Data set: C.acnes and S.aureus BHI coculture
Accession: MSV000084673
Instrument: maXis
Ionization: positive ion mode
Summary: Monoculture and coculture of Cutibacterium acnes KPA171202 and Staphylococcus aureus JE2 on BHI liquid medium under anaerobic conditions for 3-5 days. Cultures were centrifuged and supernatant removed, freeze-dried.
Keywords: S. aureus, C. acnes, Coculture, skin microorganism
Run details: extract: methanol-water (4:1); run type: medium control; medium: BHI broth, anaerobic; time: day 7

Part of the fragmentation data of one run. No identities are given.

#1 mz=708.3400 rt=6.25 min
229.1541 ... 100; 241.0824 ... 47; 245.1137 ... 39; 440.2474 ... 34; 330.1284 ... 26; 534.2197 ... 24; 259.0909 ... 21; 244.1270 ... 16; 230.1579 ... 15; 647.3020 ... 13; 302.1342 ... 13; 212.1022 ... 12; 230.1128 ... 11; 583.3237 ... 10; 242.0782 ... 9; 441.2551 ... 9; 343.1917 ... 8; 342.1804 ... 7; 246.1184 ... 7; 452.1792 ... 7; 167.0828 ... 7; 331.1320 ... 7

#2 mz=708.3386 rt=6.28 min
229.1543 ... 100; 241.0810 ... 41; 440.2492 ... 29; 330.1310 ... 21; 534.2196 ... 20; 259.0935 ... 19; 245.1132 ... 18; 302.1348 ... 13; 230.1570 ... 13; 647.3082 ... 11; 212.1031 ... 11; 452.1854 ... 10; 230.1118 ... 10; 331.1310 ... 9; 516.2065 ... 8; 535.2263 ... 8; 244.1263 ... 8; 343.1932 ... 6; 185.0915 ... 6; 242.0826 ... 6; 441.2514 ... 5; 167.0830 ... 5

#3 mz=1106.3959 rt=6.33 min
1106.3973 ... 100; 1008.4236 ... 41; 344.1815 ... 36; 245.1131 ... 26; 392.1176 ... 22; 583.3271 ... 18; 229.1543 ... 16; 1009.4186 ... 16; 244.1304 ... 15; 326.1659 ... 14; 463.1835 ... 14; 891.3405 ... 14; 989.3214 ... 12; 316.1502 ... 12; 808.3090 ... 11; 409.2398 ... 10; 906.3011 ... 10; 592.2263 ... 10; 827.4318 ... 9; 183.1512 ... 9; 546.2327 ... 8; 230.1137 ... 8

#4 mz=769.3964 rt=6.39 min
229.1544 ... 100; 329.0973 ... 37; 442.1819 ... 33; 406.1927 ... 22; 244.1280 ... 19; 230.1146 ... 19; 245.1114 ... 17; 197.1291 ... 14; 211.1439 ... 14; 183.1506 ... 13; 267.1328 ... 12; 414.1851 ... 11; 212.1012 ... 10; 215.1380 ... 10; 407.1963 ... 10; 227.1022 ... 9; 443.1877 ... 9; 583.3246 ... 9; 284.1221 ... 8; 230.1604 ... 7; 102.0551 ... 7; 330.0988 ... 7

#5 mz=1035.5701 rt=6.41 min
245.1128 ... 100; 583.3246 ... 28; 827.4285 ... 27; 828.4282 ... 16; 638.3448 ... 14; 1032.6063 ... 14; 584.3250 ... 12; 246.1151 ... 11; 373.1713 ... 8; 848.4410 ... 7; 308.1965 ... 7; 1033.6226 ... 6; 849.4497 ... 5; 344.1797 ... 4; 409.2447 ... 4; 440.2522 ... 4; 355.1605 ... 4; 519.2910 ... 4; 649.3022 ... 4; 537.3071 ... 4; 585.3176 ... 4; 829.4388 ... 4

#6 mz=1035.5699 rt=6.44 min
245.1127 ... 100; 827.4290 ... 31; 583.3238 ... 30; 246.1158 ... 15; 638.3520 ... 14; 828.4332 ... 13; 584.3289 ... 10; 848.4575 ... 10; 1032.6084 ... 10; 537.3098 ... 7; 373.1741 ... 6; 409.2443 ... 6; 344.1839 ... 5; 342.1827 ... 5; 1033.6089 ... 4; 639.3560 ... 4; 440.2492 ... 4; 829.4402 ... 4; 849.4562 ... 4; 620.3121 ... 3; 933.5382 ... 3; 926.4894 ... 3

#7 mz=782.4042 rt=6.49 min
782.4044 ... 100; 654.3510 ... 11; 229.1527 ... 8; 230.1113 ... 8; 244.1263 ... 7; 343.1525 ... 7; 737.3835 ... 5; 406.1929 ... 5; 456.2320 ... 4; 245.1124 ... 4; 765.3694 ... 4; 344.1847 ... 3; 255.1158 ... 3; 655.3525 ... 3; 212.1002 ... 3; 214.1050 ... 3; 766.3880 ... 2; 440.2500 ... 2; 215.1353 ... 2; 226.1219 ... 2; 636.3387 ... 2; 211.1425 ... 2

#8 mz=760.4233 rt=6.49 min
244.1291 ... 100; 293.1855 ... 43; 321.1816 ... 29; 418.2320 ... 20; 245.1314 ... 14; 517.3019 ... 10; 265.1913 ... 10; 227.1024 ... 9; 147.0776 ... 7; 180.1007 ... 7; 344.1826 ... 7; 229.1542 ... 7; 322.1818 ... 7; 294.1886 ... 6; 489.3058 ... 4; 419.2352 ... 4; 406.1940 ... 4; 211.1441 ... 3; 182.1218 ... 3; 215.1416 ... 2; 518.3070 ... 2; 217.1355 ... 2

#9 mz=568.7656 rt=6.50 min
186.1230 ... 100; 284.1237 ... 66; 397.2081 ... 40; 201.1219 ... 38; 312.1538 ... 26; 369.2128 ... 22; 215.1377 ... 18; 214.1179 ... 17; 155.0820 ... 17; 230.1119 ... 16; 169.0976 ... 15; 229.1561 ... 15; 285.1287 ... 14; 496.2757 ... 13; 141.0997 ... 13; 330.1627 ... 13; 187.1211 ... 12; 468.2869 ... 12; 324.0954 ... 12; 300.1571 ... 10; 398.2082 ... 9; 266.1516 ... 9

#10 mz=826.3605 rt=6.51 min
300.1550 ... 100; 312.1539 ... 52; 330.1685 ... 32; 201.1227 ... 32; 399.2232 ... 32; 428.1389 ... 29; 344.1811 ... 24; 728.3809 ... 22; 429.2357 ... 22; 187.0694 ... 21; 244.1307 ... 20; 229.1526 ... 19; 272.1611 ... 19; 245.1151 ... 17; 301.1601 ... 14; 527.2125 ... 14; 826.3589 ... 14; 313.1556 ... 14; 215.1406 ... 13; 230.1145 ... 12; 229.1203 ... 11; 213.1595 ... 11

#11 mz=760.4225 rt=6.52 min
244.1288 ... 100; 293.1834 ... 40; 321.1794 ... 35; 418.2327 ... 21; 245.1290 ... 21; 229.1535 ... 18; 344.1801 ... 17; 265.1925 ... 14; 517.2999 ... 9; 227.1015 ... 8; 294.1843 ... 8; 322.1815 ... 7; 147.0759 ... 7; 419.2375 ... 7; 255.1132 ... 6; 518.3007 ... 5; 489.3026 ... 5; 345.1816 ... 5; 217.1285 ... 5; 180.1019 ... 5; 212.0992 ... 4; 183.1473 ... 4

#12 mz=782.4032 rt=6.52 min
782.4052 ... 100; 230.1143 ... 20; 229.1541 ... 18; 244.1310 ... 17; 343.1508 ... 16; 344.1772 ... 15; 654.3459 ... 14; 245.1130 ... 11; 406.1955 ... 7; 655.3545 ... 7; 365.2191 ... 7; 284.1222 ... 6; 183.1482 ... 6; 214.1087 ... 6; 283.1087 ... 6; 187.1069 ... 6; 383.2305 ... 6; 217.1252 ... 5; 230.1568 ... 5; 376.1801 ... 5; 583.3293 ... 5; 246.1159 ... 5

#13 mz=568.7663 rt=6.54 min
186.1227 ... 100; 284.1244 ... 62; 397.2083 ... 39; 201.1235 ... 38; 312.1546 ... 27; 369.2141 ... 19; 496.2760 ... 14; 214.1184 ... 13; 169.0962 ... 13; 141.1013 ... 13; 155.0813 ... 11; 330.1653 ... 11; 429.2348 ... 9; 285.1281 ... 9; 398.2120 ... 8; 229.1174 ... 8; 266.1496 ... 8; 300.1541 ... 7; 127.0853 ... 7; 256.1288 ... 7; 299.1002 ... 7; 187.1242 ... 6

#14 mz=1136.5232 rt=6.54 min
1136.5226 ... 100; 923.4128 ... 91; 825.4329 ... 53; 924.4122 ... 38; 397.2074 ... 30; 826.4327 ... 29; 284.1244 ... 26; 610.3179 ... 25; 709.3883 ... 20; 1038.5490 ... 20; 496.2726 ... 19; 710.3939 ... 13; 625.3240 ... 12; 925.4180 ... 12; 640.2963 ... 12; 369.2169 ... 11; 245.1157 ... 10; 626.3229 ... 10; 1039.5377 ... 10; 583.3246 ... 10; 694.3466 ... 9; 497.2343 ... 9

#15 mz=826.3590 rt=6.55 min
300.1549 ... 100; 312.1552 ... 87; 428.1436 ... 50; 201.1214 ... 40; 429.2319 ... 38; 330.1648 ... 33; 272.1623 ... 32; 187.0711 ... 30; 728.3897 ... 28; 229.1564 ... 28; 399.2236 ... 28; 244.1278 ... 28; 229.1184 ... 26; 826.3521 ... 26; 527.2085 ... 24; 301.1611 ... 21; 230.1159 ... 20; 729.3904 ... 19; 215.1389 ... 18; 344.1773 ... 18; 245.1160 ... 15; 185.1655 ... 12

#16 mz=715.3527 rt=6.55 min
259.0930 ... 100; 354.1677 ... 97; 483.2056 ... 86; 241.0813 ... 71; 197.1287 ... 70; 225.1220 ... 57; 229.1536 ... 49; 244.1278 ... 46; 102.0558 ... 42; 245.0778 ... 34; 326.1732 ... 34; 230.1111 ... 27; 186.1235 ... 22; 355.1711 ... 21; 245.1185 ... 21; 215.1373 ... 20; 233.1497 ... 19; 247.1206 ... 19; 484.2105 ... 19; 226.1230 ... 19; 372.1698 ... 18; 183.1483 ... 18

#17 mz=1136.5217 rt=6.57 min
1136.5229 ... 100; 923.4147 ... 93; 825.4365 ... 63; 924.4142 ... 37; 397.2079 ... 37; 610.3174 ... 33; 496.2781 ... 27; 826.4391 ... 25; 1038.5552 ... 24; 284.1233 ... 21; 709.3910 ... 20; 640.2933 ... 15; 1039.5507 ... 14; 925.4191 ... 13; 625.3215 ... 12; 344.1806 ... 10; 710.3901 ... 10; 611.3244 ... 9; 838.4343 ... 9; 497.2332 ... 9; 229.1552 ... 8; 398.2097 ... 8

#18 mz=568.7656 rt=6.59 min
186.1230 ... 100; 284.1237 ... 67; 397.2072 ... 43; 201.1225 ... 34; 312.1547 ... 33; 214.1184 ... 21; 369.2118 ... 18; 496.2738 ... 18; 169.0962 ... 14; 155.0814 ... 14; 141.1011 ... 12; 285.1259 ... 11; 330.1660 ... 11; 266.1495 ... 11; 398.2093 ... 10; 187.1254 ... 10; 127.0863 ... 7; 229.1172 ... 7; 256.1275 ... 7; 468.2803 ... 7; 429.2314 ... 6; 300.1550 ... 6

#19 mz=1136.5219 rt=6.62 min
1136.5232 ... 100; 923.4111 ... 83; 825.4310 ... 49; 924.4162 ... 38; 397.2077 ... 25; 496.2770 ... 24; 1038.5492 ... 23; 610.3169 ... 23; 826.4428 ... 23; 709.3862 ... 20; 284.1241 ... 18; 625.3203 ... 12; 1039.5508 ... 11; 838.4334 ... 11; 925.4168 ... 10; 710.3945 ... 8; 497.2351 ... 8; 640.2963 ... 8; 611.3185 ... 8; 497.2768 ... 7; 369.2144 ... 7; 626.3209 ... 7

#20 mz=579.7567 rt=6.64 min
186.1237 ... 100; 214.1184 ... 17; 229.1540 ... 15; 169.0974 ... 13; 284.1220 ... 11; 239.1368 ... 10; 141.1026 ... 9; 397.2092 ... 9; 201.1219 ... 9; 496.2784 ... 8; 187.1271 ... 7; 208.1038 ... 7; 312.1539 ... 6; 127.0859 ... 6; 369.2141 ... 6; 285.1255 ... 5; 215.1348 ... 5; 148.0592 ... 4; 187.1095 ... 4; 473.1975 ... 4; 244.1285 ... 4; 183.1112 ... 4

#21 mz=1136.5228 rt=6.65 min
1136.5211 ... 100; 923.4119 ... 99; 825.4343 ... 57; 924.4147 ... 42; 397.2076 ... 37; 610.3193 ... 26; 284.1237 ... 25; 496.2749 ... 25; 709.3878 ... 24; 826.4377 ... 22; 1038.5479 ... 20; 625.3188 ... 18; 1039.5529 ... 14; 925.4160 ... 12; 838.4270 ... 11; 640.2942 ... 9; 827.4456 ... 9; 611.3223 ... 9; 710.3916 ... 8; 527.2087 ... 8; 398.2089 ... 8; 497.2793 ... 7

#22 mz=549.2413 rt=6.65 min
229.1540 ... 100; 230.1126 ... 57; 369.1414 ... 28; 241.0813 ... 24; 337.2231 ... 24; 244.0914 ... 21; 183.1486 ... 21; 359.1619 ... 17; 213.0859 ... 16; 355.1243 ... 16; 258.1105 ... 13; 501.1918 ... 13; 155.0797 ... 12; 365.2180 ... 11; 195.0759 ... 11; 230.1571 ... 10; 373.1388 ... 10; 252.1339 ... 10; 216.0997 ... 8; 198.0853 ... 8; 240.1716 ... 7; 484.1701 ... 7

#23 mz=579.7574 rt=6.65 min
186.1231 ... 100; 214.1178 ... 25; 169.0956 ... 23; 284.1245 ... 15; 201.1236 ... 9; 141.1021 ... 9; 397.2099 ... 9; 208.1071 ... 9; 187.1280 ... 8; 369.2172 ... 8; 127.0853 ... 7; 312.1598 ... 5; 229.1557 ... 5; 244.1275 ... 4; 227.0992 ... 4; 496.2786 ... 4; 398.2183 ... 4; 136.0727 ... 4; 229.1180 ... 3; 236.0971 ... 3; 313.1499 ... 3; 266.1541 ... 3

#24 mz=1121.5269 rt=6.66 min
1121.5262 ... 100; 594.3198 ... 17; 245.1124 ... 15; 1119.4528 ... 15; 583.3182 ... 13; 365.2161 ... 12; 595.3191 ... 11; 344.1821 ... 11; 926.4916 ... 11; 1104.5056 ... 10; 244.1313 ... 9; 230.1130 ... 9; 440.2479 ... 8; 366.2191 ... 8; 229.1560 ... 7; 584.3323 ... 7; 230.1616 ... 7; 612.2218 ... 6; 781.4479 ... 6; 1105.4884 ... 6; 383.2328 ... 6; 596.3252 ... 6

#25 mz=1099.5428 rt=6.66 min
594.3218 ... 100; 365.2178 ... 77; 337.2223 ... 40; 612.2213 ... 36; 230.1129 ... 30; 501.1938 ... 29; 741.2656 ... 26; 869.3252 ... 21; 357.2112 ... 21; 595.3287 ... 21; 366.2213 ... 20; 359.1594 ... 18; 369.1380 ... 16; 229.1532 ... 14; 506.2269 ... 14; 613.2329 ... 12; 742.2751 ... 12; 372.1474 ... 11; 338.2267 ... 11; 870.3294 ... 10; 629.2477 ... 10; 484.1665 ... 10

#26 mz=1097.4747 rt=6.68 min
612.2259 ... 100; 741.2679 ... 97; 594.3262 ... 94; 869.3282 ... 89; 365.2180 ... 86; 501.1965 ... 73; 229.1548 ... 63; 369.1400 ... 40; 373.1332 ... 39; 742.2701 ... 37; 595.3286 ... 36; 337.2196 ... 33; 230.1131 ... 31; 484.1690 ... 31; 870.3345 ... 30; 366.2210 ... 27; 339.2009 ... 27; 357.2143 ... 26; 758.2958 ... 26; 502.1944 ... 24; 344.1864 ... 24; 629.2491 ... 23

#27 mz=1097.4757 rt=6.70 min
612.2247 ... 100; 869.3257 ... 91; 741.2689 ... 84; 229.1561 ... 67; 501.1933 ... 64; 357.2126 ... 51; 369.1384 ... 48; 594.3235 ... 36; 613.2275 ... 32; 629.2506 ... 31; 870.3257 ... 27; 339.2015 ... 24; 244.0933 ... 23; 365.2167 ... 23; 344.1798 ... 22; 245.1119 ... 19; 742.2700 ... 18; 595.1990 ... 17; 340.1841 ... 17; 373.1374 ... 17; 484.1704 ... 16; 216.0987 ... 16

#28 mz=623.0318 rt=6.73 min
623.0322 ... 100; 540.0061 ... 99; 558.0159 ... 35; 477.9895 ... 34; 475.9942 ... 24; 393.9703 ... 21; 455.9885 ... 19; 415.9719 ... 16; 413.9767 ... 16; 541.0099 ... 12; 331.9540 ... 12; 351.9594 ... 8; 289.9439 ... 7; 457.9831 ... 6; 290.9265 ... 6; 478.9849 ... 5; 287.9481 ... 4; 353.9567 ... 4; 329.9585 ... 4; 291.9390 ... 4; 333.9491 ... 4; 311.9481 ... 4

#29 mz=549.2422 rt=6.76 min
229.1548 ... 100; 241.0823 ... 33; 244.0926 ... 31; 369.1407 ... 26; 355.1245 ... 18; 501.1938 ... 17; 213.0855 ... 16; 240.0970 ... 14; 230.1574 ... 13; 195.0756 ... 12; 258.1094 ... 12; 484.1751 ... 10; 373.1364 ... 10; 183.1479 ... 10; 101.0695 ... 10; 372.1500 ... 9; 216.0972 ... 9; 223.0707 ... 8; 147.0748 ... 8; 351.1290 ... 7; 198.0856 ... 7; 167.0815 ... 7

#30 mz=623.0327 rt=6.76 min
540.0060 ... 100; 623.0322 ... 95; 477.9895 ... 38; 558.0163 ... 34; 475.9928 ... 24; 455.9881 ... 22; 393.9698 ... 21; 415.9722 ... 15; 541.0086 ... 13; 413.9763 ... 12; 331.9549 ... 12; 351.9608 ... 9; 289.9440 ... 7; 457.9854 ... 7; 291.9394 ... 6; 290.9257 ... 5; 478.9876 ... 5; 559.0217 ... 4; 373.9612 ... 4; 287.9474 ... 4; 269.9360 ... 4; 395.9648 ... 4

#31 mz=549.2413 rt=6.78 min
229.1542 ... 100; 244.0925 ... 27; 241.0822 ... 25; 369.1417 ... 23; 213.0867 ... 17; 230.1584 ... 14; 258.1073 ... 13; 355.1257 ... 12; 240.0985 ... 10; 101.0699 ... 9; 484.1674 ... 9; 195.0773 ... 9; 501.1921 ... 8; 373.1371 ... 8; 183.1473 ... 8; 198.0872 ... 7; 129.0664 ... 6; 356.1178 ... 5; 167.0827 ... 5; 216.0964 ... 5; 230.1129 ... 5; 466.1525 ... 5

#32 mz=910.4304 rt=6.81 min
910.4290 ... 100; 797.3482 ... 8; 798.3547 ... 5; 244.1295 ... 5; 229.1503 ... 4; 384.2328 ... 4; 383.2280 ... 3; 230.1167 ... 3; 649.3355 ... 3; 245.1157 ... 2; 334.1397 ... 2; 286.1792 ... 2; 405.2114 ... 2; 344.1790 ... 2; 385.2400 ... 1; 583.3206 ... 1; 197.1296 ... 1; 681.2975 ... 1; 230.1577 ... 1; 211.1452 ... 1; 360.1636 ... 1; 427.2035 ... 1

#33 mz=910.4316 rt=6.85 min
910.4310 ... 100; 797.3500 ... 11; 244.1279 ... 6; 798.3497 ... 5; 229.1544 ... 5; 344.1811 ... 5; 245.1130 ... 5; 227.0955 ... 3; 405.2101 ... 3; 649.3301 ... 3; 383.2346 ... 2; 198.1241 ... 2; 384.2242 ... 2; 468.3018 ... 2; 230.1135 ... 2; 360.1666 ... 2; 359.1458 ... 2; 583.3160 ... 2; 483.2300 ... 2; 330.1817 ... 2; 638.3416 ... 2; 226.1154 ... 2

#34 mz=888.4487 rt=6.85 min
383.2280 ... 100; 229.1538 ... 52; 286.1753 ... 27; 359.1588 ... 27; 384.2312 ... 18; 344.1818 ... 14; 360.1647 ... 9; 155.0798 ... 8; 244.1275 ... 8; 230.1579 ... 6; 506.2265 ... 6; 267.1336 ... 6; 245.1229 ... 5; 252.1344 ... 4; 270.1432 ... 4; 507.2306 ... 4; 345.1805 ... 4; 226.1162 ... 4; 789.3323 ... 4; 227.1009 ... 4; 337.2246 ... 3; 365.2177 ... 3

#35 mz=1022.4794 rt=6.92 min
1022.4808 ... 100; 496.2774 ... 47; 924.5012 ... 33; 925.5046 ... 23; 595.3437 ... 22; 284.1259 ... 20; 397.2109 ... 19; 468.2834 ... 17; 724.3911 ... 15; 383.1955 ... 14; 497.2780 ... 14; 428.1437 ... 10; 825.4351 ... 9; 244.1268 ... 9; 245.1124 ... 9; 673.3629 ... 9; 596.3471 ... 8; 344.1828 ... 8; 583.3217 ... 8; 230.1134 ... 7; 793.4045 ... 7; 169.1324 ... 7

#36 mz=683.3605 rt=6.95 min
230.1135 ... 100; 213.0869 ... 12; 355.1857 ... 10; 231.1161 ... 10; 133.0615 ... 6; 327.1903 ... 4; 329.1808 ... 3; 244.1272 ... 3

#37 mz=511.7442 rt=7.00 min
284.1230 ... 100; 397.2063 ... 85; 312.1554 ... 75; 496.2769 ... 60; 201.1223 ... 53; 266.1497 ... 47; 369.2148 ... 47; 183.1122 ... 31; 383.1892 ... 30; 300.1529 ... 30; 284.1611 ... 26; 330.1673 ... 24; 285.1283 ... 23; 155.0819 ... 22; 429.2327 ... 22; 169.1320 ... 21; 468.2840 ... 21; 102.0571 ... 17; 298.1400 ... 17; 229.1162 ... 16; 197.1289 ... 16; 398.2134 ... 16

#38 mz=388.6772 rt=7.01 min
203.1030 ... 100; 197.1287 ... 68; 136.0742 ... 56; 159.0772 ... 16; 340.1501 ... 15; 225.1202 ... 14; 198.1346 ... 12; 285.1797 ... 8; 185.0918 ... 7; 243.1386 ... 7; 141.0661 ... 7; 348.1565 ... 7; 140.1430 ... 7; 204.1081 ... 6; 199.1101 ... 6; 383.1867 ... 6; 188.1375 ... 6; 198.0969 ... 5; 154.1050 ... 5; 174.1300 ... 5; 271.1646 ... 5; 119.0468 ... 5

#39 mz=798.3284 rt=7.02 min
798.3296 ... 100; 459.1847 ... 61; 574.2145 ... 14; 460.1835 ... 13; 244.1282 ... 12; 229.1529 ... 8; 230.1139 ... 7; 441.1754 ... 7; 372.1471 ... 6; 357.1602 ... 6; 362.1321 ... 5; 575.2153 ... 5; 197.1276 ... 4; 711.3008 ... 4; 226.1176 ... 4; 388.1488 ... 4; 397.1758 ... 4; 183.1441 ... 4; 284.1241 ... 3; 780.3363 ... 3; 487.1809 ... 3; 342.1794 ... 3

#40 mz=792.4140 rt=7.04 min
230.1141 ... 100; 203.1023 ... 21; 411.1862 ... 19; 323.1597 ... 19; 351.1577 ... 18; 464.2378 ... 16; 229.1534 ... 15; 136.0715 ... 12; 329.1808 ... 12; 244.1259 ... 10; 212.1025 ... 9; 213.0872 ... 8; 412.1906 ... 8; 215.1369 ... 8; 227.0976 ... 7; 130.0485 ... 6; 214.1132 ... 6; 324.1616 ... 6; 199.1086 ... 6; 340.1560 ... 6; 445.1949 ... 6; 453.2474 ... 6

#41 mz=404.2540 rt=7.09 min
202.1575 ... 100; 291.1689 ... 35; 259.1806 ... 19; 134.0941 ... 17; 245.1606 ... 12; 146.0944 ... 10; 203.1592 ... 8; 292.1770 ... 5; 404.2579 ... 5; 147.0992 ... 5; 260.1799 ... 4; 198.0783 ... 4; 338.1655 ... 3; 119.0847 ... 3; 305.1886 ... 3; 243.1360 ... 3; 255.1122 ... 3; 116.0309 ... 3; 126.0898 ... 3; 197.1298 ... 3; 188.1446 ... 3; 139.0816 ... 3

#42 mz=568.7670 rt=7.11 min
186.1234 ... 100; 284.1236 ... 51; 397.2069 ... 49; 201.1241 ... 41; 312.1546 ... 35; 214.1156 ... 28; 369.2119 ... 23; 155.0825 ... 19; 169.0966 ... 17; 496.2729 ... 16; 266.1493 ... 14; 230.1158 ... 11; 202.1254 ... 10; 187.1245 ... 10; 229.1157 ... 9; 215.1362 ... 9; 285.1240 ... 9; 299.1007 ... 9; 229.1549 ... 8; 141.1009 ... 8; 398.2139 ... 8; 428.1454 ... 7

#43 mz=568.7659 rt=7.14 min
186.1239 ... 100; 284.1224 ... 75; 201.1212 ... 45; 397.2076 ... 43; 312.1541 ... 37; 230.1118 ... 33; 169.0960 ... 32; 369.2121 ... 31; 214.1163 ... 23; 244.1304 ... 21; 496.2759 ... 20; 330.1667 ... 18; 229.1542 ... 17; 141.1021 ... 17; 398.2088 ... 15; 187.1240 ... 14; 285.1245 ... 14; 193.0937 ... 14; 313.1564 ... 14; 155.0814 ... 13; 266.1522 ... 13; 226.1176 ... 13

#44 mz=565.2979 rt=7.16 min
230.1140 ... 100; 193.0967 ... 72; 221.0923 ... 31; 186.1232 ... 27; 226.1183 ... 27; 468.2446 ... 24; 284.1238 ... 21; 201.1230 ... 16; 339.2014 ... 15; 312.1548 ... 14; 213.0874 ... 14; 446.2005 ... 13; 559.2877 ... 11; 231.1177 ... 9; 397.2090 ... 8; 243.1341 ... 8; 227.1240 ... 7; 229.1533 ... 7; 244.1301 ... 7; 194.1010 ... 7; 155.0828 ... 6; 330.1620 ... 6

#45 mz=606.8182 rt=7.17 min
230.1129 ... 100; 136.0746 ... 31; 337.2221 ... 31; 365.2186 ... 24; 252.1336 ... 18; 183.1493 ... 15; 338.2289 ... 10; 594.3312 ... 10; 244.1237 ... 10; 245.1282 ... 10; 155.0808 ... 9; 213.0888 ... 9; 375.1983 ... 9; 137.0779 ... 9; 229.1545 ... 9; 251.1009 ... 7; 399.1988 ... 7; 581.3455 ... 7; 263.1332 ... 6; 366.2205 ... 6; 400.2034 ... 6; 302.1436 ... 6

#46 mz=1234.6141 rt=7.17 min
1234.6123 ... 100; 594.3266 ... 38; 411.1823 ... 25; 574.2552 ... 20; 798.3369 ... 20; 203.0998 ... 17; 596.3312 ... 14; 1217.5710 ... 13; 344.1882 ... 12; 365.2188 ... 10; 583.3254 ... 9; 366.1674 ... 8; 1232.6252 ... 8; 799.3226 ... 8; 609.3347 ... 8; 575.2570 ... 7; 776.3333 ... 7; 472.2392 ... 6; 595.3134 ... 6; 585.3378 ... 6; 610.3394 ... 6; 440.2563 ... 6

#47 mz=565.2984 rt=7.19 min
230.1124 ... 100; 193.0968 ... 99; 221.0900 ... 48; 226.1164 ... 48; 468.2405 ... 29; 186.1209 ... 25; 339.2000 ... 22; 231.1151 ... 18; 284.1235 ... 17; 133.0609 ... 16; 213.0870 ... 15; 446.2019 ... 15; 201.1215 ... 15; 229.1562 ... 11; 397.2045 ... 11; 369.2130 ... 11; 312.1558 ... 11; 194.0993 ... 11; 244.1316 ... 10; 243.1337 ... 10; 227.1078 ... 10; 214.1186 ... 9

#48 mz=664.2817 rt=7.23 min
203.1024 ... 100; 136.0739 ... 57; 204.1053 ... 16; 244.1283 ... 5; 245.1303 ... 5; 253.1180 ... 5; 229.1552 ... 5; 227.1138 ... 4; 102.0556 ... 4; 147.0785 ... 4; 201.1215 ... 4; 366.1624 ... 4; 211.1454 ... 4; 230.1122 ... 4; 137.0762 ... 4; 213.0862 ... 4; 299.1222 ... 4; 218.1364 ... 3; 129.1036 ... 3; 183.1487 ... 3; 187.1085 ... 3; 344.1835 ... 3

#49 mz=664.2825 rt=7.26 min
203.1020 ... 100; 136.0750 ... 75; 137.0804 ... 12; 229.1551 ... 6; 245.1127 ... 5; 244.1287 ... 5; 204.1042 ... 5; 351.1998 ... 4; 227.1056 ... 4; 261.1224 ... 4; 183.1096 ... 4; 185.0904 ... 3; 166.0832 ... 3; 462.1870 ... 3; 228.1020 ... 3; 299.1206 ... 3; 230.1130 ... 3; 215.1372 ... 3; 170.0593 ... 3; 622.0178 ... 3; 475.1682 ... 3; 231.1134 ... 3

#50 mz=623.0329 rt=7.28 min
623.0314 ... 100; 540.0054 ... 89; 477.9880 ... 37; 558.0171 ... 28; 393.9703 ... 21; 475.9945 ... 19; 455.9873 ... 17; 541.0081 ... 13; 413.9784 ... 12; 415.9733 ... 12; 331.9548 ... 8; 351.9599 ... 7; 228.1333 ... 5; 457.9840 ... 5; 329.9586 ... 4; 289.9425 ... 4; 559.0187 ... 4; 353.9589 ... 4; 333.9514 ... 4; 478.9831 ... 4; 290.9266 ... 4; 269.9376 ... 4

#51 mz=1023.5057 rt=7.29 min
1023.5126 ... 100; 496.2759 ... 8; 924.5039 ... 7; 384.2331 ... 6; 245.1156 ... 5; 910.4297 ... 5; 397.2057 ... 4; 595.3479 ... 4; 229.1535 ... 4; 284.1259 ... 3; 911.4357 ... 3; 405.2147 ... 3; 383.2261 ... 3; 230.1118 ... 3; 628.3580 ... 3; 383.1904 ... 2; 497.2709 ... 2; 197.1267 ... 2; 468.2729 ... 2; 217.1297 ... 2; 925.5033 ... 2; 344.1859 ... 2

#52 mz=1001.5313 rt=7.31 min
383.2272 ... 100; 229.1538 ... 25; 384.2304 ... 18; 627.3477 ... 16; 472.2408 ... 13; 286.1764 ... 11; 217.1328 ... 10; 245.1252 ... 7; 244.1302 ... 7; 628.3564 ... 7; 399.2039 ... 5; 375.1937 ... 5; 385.2323 ... 4; 230.1078 ... 3; 515.2500 ... 3; 344.1797 ... 3; 155.0813 ... 3; 287.1829 ... 3; 365.2169 ... 3; 512.1989 ... 3; 376.1897 ... 3; 212.0991 ... 3

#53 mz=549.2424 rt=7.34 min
229.1539 ... 100; 230.1591 ... 30; 369.1444 ... 23; 241.0828 ... 22; 244.0894 ... 22; 355.1217 ... 20; 372.1489 ... 16; 484.1732 ... 16; 368.1596 ... 13; 227.0623 ... 13; 297.1368 ... 13; 501.1838 ... 12; 356.1056 ... 12; 245.1193 ... 12; 371.1380 ... 12; 213.0822 ... 11; 213.1258 ... 11; 373.1328 ... 11; 438.1536 ... 10; 244.1261 ... 10; 201.1236 ... 10; 436.1862 ... 9

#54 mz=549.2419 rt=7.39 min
229.1542 ... 100; 369.1424 ... 14; 244.0917 ... 13; 374.1824 ... 11; 241.0819 ... 11; 244.1302 ... 10; 230.1615 ... 9; 101.0731 ... 8; 183.1465 ... 8; 501.1857 ... 8; 547.3501 ... 8; 182.1144 ... 7; 188.0734 ... 7; 210.1129 ... 7; 355.1278 ... 6; 323.1937 ... 6; 147.0778 ... 6; 448.2736 ... 6; 339.1333 ... 6; 484.1789 ... 6; 289.0951 ... 5; 288.1348 ... 5

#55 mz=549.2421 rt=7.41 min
229.1540 ... 100; 244.0934 ... 31; 195.0784 ... 19; 369.1424 ... 15; 230.1566 ... 14; 374.1845 ... 14; 241.0823 ... 13; 183.1481 ... 12; 306.1205 ... 10; 147.0721 ... 10; 244.1297 ... 10; 182.1151 ... 9; 310.1059 ... 9; 240.0992 ... 8; 198.0870 ... 8; 210.1127 ... 8; 547.3500 ... 8; 203.1097 ... 8; 289.1032 ... 8; 130.0508 ... 8; 484.1861 ... 8; 132.1007 ... 8

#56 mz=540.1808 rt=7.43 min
540.1790 ... 100; 411.1375 ... 97; 282.0975 ... 24; 229.1527 ... 24; 393.1289 ... 20; 281.1101 ... 18; 412.1330 ... 15; 283.1239 ... 14; 412.1609 ... 14; 244.1312 ... 12; 365.1353 ... 12; 225.0845 ... 11; 299.0832 ... 11; 213.1250 ... 11; 265.1472 ... 10; 295.1268 ... 10; 127.0879 ... 9; 424.2076 ... 9; 292.0658 ... 9; 367.1413 ... 9; 167.0817 ... 9; 378.1057 ... 9

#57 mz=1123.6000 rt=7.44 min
539.2878 ... 100; 652.3687 ... 88; 344.1820 ... 70; 295.1653 ... 54; 583.3239 ... 51; 392.2208 ... 47; 653.3736 ... 42; 540.2908 ... 37; 780.4308 ... 33; 511.2870 ... 27; 472.2400 ... 27; 781.4357 ... 23; 345.1851 ... 20; 393.2234 ... 17; 227.1057 ... 16; 584.3249 ... 16; 296.1678 ... 15; 247.1251 ... 13; 455.2693 ... 13; 624.3687 ... 12; 314.1849 ... 11; 782.4315 ... 11

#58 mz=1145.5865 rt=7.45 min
1145.5846 ... 100; 229.1546 ... 9; 652.3667 ... 8; 472.2427 ... 6; 583.3270 ... 6; 229.1165 ... 5; 653.3739 ... 5; 540.2744 ... 5; 428.2242 ... 5; 344.1772 ... 5; 585.3224 ... 5; 1104.4902 ... 5; 354.1389 ... 5; 383.2310 ... 5; 230.1184 ... 4; 424.1263 ... 4; 790.4164 ... 4; 798.3139 ... 4; 541.1755 ... 4; 184.1499 ... 4; 468.2311 ... 4; 1130.5243 ... 4

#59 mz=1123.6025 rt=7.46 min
539.2852 ... 100; 344.1815 ... 83; 652.3721 ... 71; 392.2181 ... 61; 583.3232 ... 50; 295.1621 ... 42; 472.2390 ... 37; 540.2890 ... 37; 511.2912 ... 34; 653.3702 ... 26; 780.4322 ... 25; 781.4333 ... 16; 584.3276 ... 15; 393.2229 ... 15; 314.1844 ... 15; 345.1862 ... 14; 455.2621 ... 12; 227.1033 ... 11; 454.2349 ... 10; 342.1796 ... 10; 512.2899 ... 9; 229.1175 ... 9

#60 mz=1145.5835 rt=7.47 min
1145.5824 ... 100; 344.1727 ... 5; 584.3190 ... 4; 295.1648 ... 3; 540.1841 ... 3; 229.1537 ... 3; 345.1733 ... 2; 480.2517 ... 2; 764.3666 ... 2; 1032.6073 ... 2; 1046.4973 ... 2; 141.0606 ... 2; 346.1912 ... 2; 293.1629 ... 2; 312.1974 ... 2; 343.1880 ... 2; 539.2834 ... 2; 579.2798 ... 2; 787.4360 ... 2; 541.2859 ... 2; 264.1059 ... 2; 411.1262 ... 2
